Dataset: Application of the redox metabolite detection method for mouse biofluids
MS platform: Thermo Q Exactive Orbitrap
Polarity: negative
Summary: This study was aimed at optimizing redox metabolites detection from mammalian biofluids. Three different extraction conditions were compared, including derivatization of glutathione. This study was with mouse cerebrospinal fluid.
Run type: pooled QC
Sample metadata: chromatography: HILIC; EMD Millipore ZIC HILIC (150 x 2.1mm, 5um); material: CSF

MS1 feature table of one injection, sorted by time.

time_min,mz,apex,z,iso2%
11.84,617.155,1.4e5,1,7
11.84,308.073,8.4e4,2,-
11.84,116.983,7.8e4,-,-
11.84,140.966,5.8e4,-,-
11.84,219.015,4.0e4,-,-
11.84,166.040,3.5e4,-,-
11.86,336.859,3.7e4,-,-
11.88,154.015,5.3e5,1,-
11.88,790.942,4.1e5,-,-
11.88,89.024,4.0e5,-,-
11.88,118.942,3.9e5,-,-
11.88,257.981,3.8e5,1,8
11.88,173.009,3.5e5,1,-
11.88,186.004,3.1e5,1,-
11.88,216.909,2.6e5,-,-
11.88,142.015,1.5e5,-,-
11.88,158.935,1.4e5,-,-
11.88,259.984,1.2e5,-,-
11.88,260.993,1.0e5,-,-
11.88,570.998,9.7e4,-,-
11.88,224.906,8.3e4,-,-
11.88,152.918,6.7e4,-,-
11.88,492.933,6.7e4,-,-
11.88,124.017,6.1e4,-,-
11.88,98.956,5.7e4,-,-
11.88,192.910,5.7e4,-,-
11.88,238.892,5.6e4,-,-
11.88,194.928,5.5e4,-,-
11.88,125.024,4.9e4,-,-
11.88,297.883,4.5e4,-,-
11.88,136.940,3.9e4,-,-
11.88,123.009,3.6e4,-,-
11.88,416.948,3.6e4,-,-
11.88,350.975,3.5e4,-,-
11.90,367.052,6.7e4,-,-
11.90,503.981,4.7e4,-,-
11.92,365.037,5.6e4,-,-
11.92,182.964,4.7e4,-,-
11.92,260.873,4.5e4,-,-
11.92,176.933,4.1e4,-,-
11.92,362.037,3.8e4,-,-
11.92,152.035,3.5e4,-,-
11.92,107.050,3.4e4,-,-
11.95,182.010,5.9e4,-,-
11.95,93.019,3.8e4,-,-
11.95,185.082,3.6e4,-,-
11.97,362.085,4.8e4,-,-
11.99,134.047,4.4e4,-,-
11.99,199.008,4.4e4,-,-
11.99,228.205,3.8e4,-,-
11.99,258.882,3.6e4,-,-
11.99,141.092,3.6e4,-,-
12.03,96.977,8.5e4,-,-
12.03,118.041,7.0e4,-,-
12.06,89.024,3.9e5,-,-
12.06,93.001,4.2e4,-,-
12.10,197.977,1.3e5,-,-
12.10,307.989,6.9e4,-,-
12.10,259.985,6.5e4,-,-
12.10,260.993,5.5e4,-,-
12.10,394.938,5.2e4,-,-
12.10,197.976,5.1e4,-,-
12.10,570.998,4.9e4,-,-
12.10,308.981,4.9e4,-,-
12.10,231.000,3.9e4,-,-
12.13,213.982,2.5e5,-,-
12.13,123.999,2.3e5,-,-
12.13,206.950,7.5e4,-,-
12.13,173.958,3.5e4,-,-
12.13,325.933,3.4e4,-,-
12.17,106.996,3.0e5,1,-
12.17,197.996,1.3e5,1,91
12.17,219.969,1.2e5,-,-
12.17,197.979,1.1e5,-,-
12.17,198.986,9.2e4,-,-
12.17,259.961,5.9e4,-,-
12.17,459.327,4.2e4,-,-
12.21,458.903,2.5e5,1,57
12.21,108.004,1.6e5,-,-
12.21,151.994,1.2e5,-,-
12.21,383.986,7.5e4,1,-
12.21,382.965,6.2e4,-,-
12.21,278.999,5.8e4,-,-
12.21,107.991,4.7e4,-,-
12.21,220.147,4.0e4,-,-
12.21,119.050,3.8e4,-,-
12.21,312.172,3.6e4,-,-
12.21,130.023,3.5e4,-,-
12.21,184.968,3.4e4,-,-
12.24,197.999,4.4e4,-,-
12.24,200.174,3.9e4,-,-
12.28,166.054,7.1e4,-,-
12.28,172.143,4.0e4,-,-
12.32,321.985,5.6e5,-,-
12.32,110.991,4.9e5,-,-
12.32,276.988,4.7e5,-,-
12.32,350.976,4.5e5,-,-
12.32,145.014,3.0e5,-,-
12.32,416.947,2.8e5,-,-
12.32,364.991,2.3e5,-,-
12.32,122.991,2.2e5,-,-
12.32,351.057,1.8e5,-,-
12.32,88.988,1.6e5,-,-
12.32,233.155,1.4e5,-,-
12.32,113.024,1.4e5,-,-
12.32,197.007,1.4e5,-,-
12.32,367.052,1.2e5,-,-
12.32,362.994,1.2e5,-,-
12.32,275.013,1.2e5,-,-
12.32,428.933,1.1e5,-,-
12.32,278.999,8.7e4,-,-
12.32,124.993,6.8e4,-,-
12.32,154.962,6.2e4,-,-
12.32,392.050,5.5e4,-,-
12.32,332.063,5.4e4,-,-
12.32,178.095,4.9e4,-,-
12.32,349.041,4.8e4,-,-
12.32,119.035,4.3e4,-,-
12.32,365.975,4.3e4,-,-
12.32,199.134,4.0e4,-,-
12.32,72.993,3.7e4,-,-
12.32,103.040,3.4e4,-,-
12.35,129.019,5.5e5,-,-
12.43,194.940,3.7e4,-,-
12.45,259.984,4.1e5,-,-
12.45,570.998,3.6e5,-,-
12.45,260.992,3.2e5,-,-
12.45,426.937,3.0e5,1,-
12.45,276.987,2.0e5,-,-
12.45,321.985,1.7e5,-,-
12.45,350.976,1.4e5,-,-
12.45,416.947,1.3e5,-,-
12.45,351.057,7.1e4,-,-
12.45,364.991,6.9e4,-,-
12.45,275.013,4.5e4,-,-
12.45,278.999,4.4e4,-,-
12.45,362.994,3.8e4,-,-
12.45,365.976,3.6e4,-,-
12.46,295.885,8.0e4,-,-
12.46,297.883,6.0e4,-,-
12.50,122.968,1.1e5,-,-
12.50,127.999,4.7e4,-,-
12.50,188.020,3.9e4,-,-
12.54,90.971,2.2e5,-,-
12.54,100.986,2.0e5,-,-
12.54,127.076,3.7e4,-,-
12.54,185.082,3.7e4,-,-
12.56,308.981,6.2e4,-,-
12.57,257.981,4.7e5,1,-
12.57,570.998,1.0e5,-,-
12.57,260.993,9.5e4,-,-
12.57,351.058,9.2e4,-,-
12.57,96.977,7.5e4,-,-
12.57,278.998,4.0e4,-,-
12.61,89.024,3.7e5,-,-
12.61,116.983,2.1e5,-,-
12.61,125.024,6.0e4,-,-
12.64,259.984,3.0e5,-,-
12.64,110.025,2.5e5,-,-
12.64,260.993,2.1e5,-,-
12.64,426.937,1.8e5,1,-
12.64,416.947,1.2e5,-,-
12.64,229.986,9.1e4,-,-
12.64,229.959,9.1e4,-,-
12.64,321.985,9.1e4,-,-
12.64,350.976,7.2e4,-,-
12.64,277.996,6.0e4,-,-
12.64,93.019,4.7e4,-,-
12.64,185.969,3.8e4,-,-
12.64,343.967,3.5e4,-,-
12.64,166.041,3.5e4,-,-
12.66,570.998,2.2e5,-,-
12.66,351.057,7.8e4,-,-
12.66,364.991,4.4e4,-,-
12.68,216.015,2.9e5,1,-
12.68,172.025,7.4e4,-,-
12.72,405.043,3.6e4,-,-
12.79,135.030,2.8e5,-,-
12.79,94.993,8.0e4,-,-
12.79,220.936,3.5e4,-,-
12.79,307.989,3.4e4,-,-
12.83,137.024,3.3e4,-,-
12.86,240.871,3.8e4,-,-
12.86,116.035,3.4e4,-,-
12.88,364.991,4.8e4,-,-
12.90,257.981,3.8e5,-,-
12.90,187.966,1.2e5,-,-
12.90,426.938,1.1e5,-,-
12.90,259.985,1.0e5,-,-
12.90,416.947,9.3e4,1,-
12.90,351.057,9.0e4,-,-
12.90,260.993,7.6e4,-,-
12.90,96.977,6.1e4,-,-
12.90,349.041,5.8e4,-,-
12.90,244.906,4.7e4,-,-
12.90,350.976,4.0e4,-,-
12.90,278.998,3.8e4,-,-
12.94,189.004,3.9e5,1,-
12.94,93.019,3.9e4,-,-
12.97,347.026,5.4e4,-,-
